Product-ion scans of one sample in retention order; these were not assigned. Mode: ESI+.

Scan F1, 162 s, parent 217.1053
95.0861,509
121.0967,380
124.9923,515
137.0381,363
156.9745,585
157.0719,562
162.9719,462
163.8650,111
170.0491,339
173.0089,497
174.0052,322
174.9818,1621
176.9735,398
181.1203,410
181.1453,345
187.0745,696
197.9697,497
206.0250,743
217.1062,9999

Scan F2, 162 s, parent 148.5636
84.9601,7939
88.9517,812
105.0368,6186
106.9639,5375
113.9614,6811
126.0419,6122
127.0144,9999
130.9760,3437
132.0025,2624
137.0391,7997
141.8327,1125

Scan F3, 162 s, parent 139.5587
84.9018,687
84.9594,8495
92.0281,1148
97.0068,2790
102.9710,9999
120.9795,6435
128.0471,773
134.9470,1030
137.0399,1084

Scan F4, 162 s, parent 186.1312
107.0833,2234
111.0472,2539
111.1151,2766
117.0675,2817
123.1159,2361
143.9987,1421
145.0194,1980
153.9699,2614
163.1153,9999
167.0211,1371
172.9721,2309
177.0509,3047
181.1240,6801
182.1530,2793
186.1329,7690

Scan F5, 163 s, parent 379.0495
224.8916,1300
240.9233,1344
244.8767,1300
258.9338,4829
263.8846,1949
276.9264,1669
276.9478,2112
277.9492,1521
292.9724,1093
293.9415,1418
307.9073,1905
308.9077,1905
314.9658,1329
322.8933,1315
325.0135,1226
341.8580,1418
343.0206,1935
344.0223,1226
360.6682,1122
361.0399,6352
377.2152,1566
379.0516,9999

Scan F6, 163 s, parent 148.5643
84.9590,9999
87.0432,5776
100.9732,2389
102.9704,5390
104.0294,4055
108.9567,5331
112.8586,2333
129.9752,4834
136.9745,5497
137.0536,9389
138.9928,3501
139.0515,5556
140.1293,2944

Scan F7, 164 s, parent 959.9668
325.3030,252
490.8628,770
524.7666,364
540.0123,1555
540.2875,224
546.6822,1078
595.7618,1471
631.4079,1471
684.3188,1484
690.7251,350
763.9861,1540
764.0496,1022
792.5979,560
796.1904,1204
801.0715,336
814.7332,490
833.6707,868
843.9083,994
875.7817,434
880.3965,294
958.0059,1527
959.9622,9999

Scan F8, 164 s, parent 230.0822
84.9609,1452
93.0694,1676
97.9958,2541
99.0661,2626
139.0324,2401
150.9787,3743
163.1137,1509
171.0196,2458
172.9728,2346
181.1246,2262
182.9781,3687
186.9974,2151
188.9688,1592
196.0952,2849
199.9272,3632
200.1082,9999
201.0515,1619
212.2013,1424

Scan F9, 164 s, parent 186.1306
84.9606,1208
95.0131,749
97.1052,1467
114.0899,1406
121.0240,1284
127.0968,2614
136.0202,1804
144.0451,1575
158.0322,1529
162.0037,627
163.1153,8759
164.1146,887
165.0065,902
166.9879,1116
167.0211,1284
174.1186,1300
176.0206,1101
176.9823,1055
181.1261,9999
182.1283,1101
186.1326,2080

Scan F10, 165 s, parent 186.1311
75.0455,2619
93.0384,4021
109.1017,2656
115.9560,5424
123.1129,2878
125.9999,812
133.9771,3469
162.0074,4760
163.1130,9999
166.9474,5683
172.9662,3652
174.9841,2842
181.1284,5458
184.1576,1291
186.1321,6201

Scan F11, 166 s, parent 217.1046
108.0086,475
145.0374,457
157.0440,320
167.0375,520
174.9875,486
183.0150,383
187.9837,280
193.0920,452
197.9997,589
199.9942,280
201.9921,486
205.9418,395
215.1302,446
217.1043,9999

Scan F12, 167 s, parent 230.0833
88.9771,5756
97.9920,8057
118.9713,1439
163.0266,6185
175.9693,4962
191.0867,1367
200.1985,5541
208.0575,3093
211.9858,6979
213.1482,2374
225.1474,6475
227.1651,9999

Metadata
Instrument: maXis
Method: C18 reverse phase, ESI positive, maXis
Run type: blank
Dataset: Shiseido skin samples
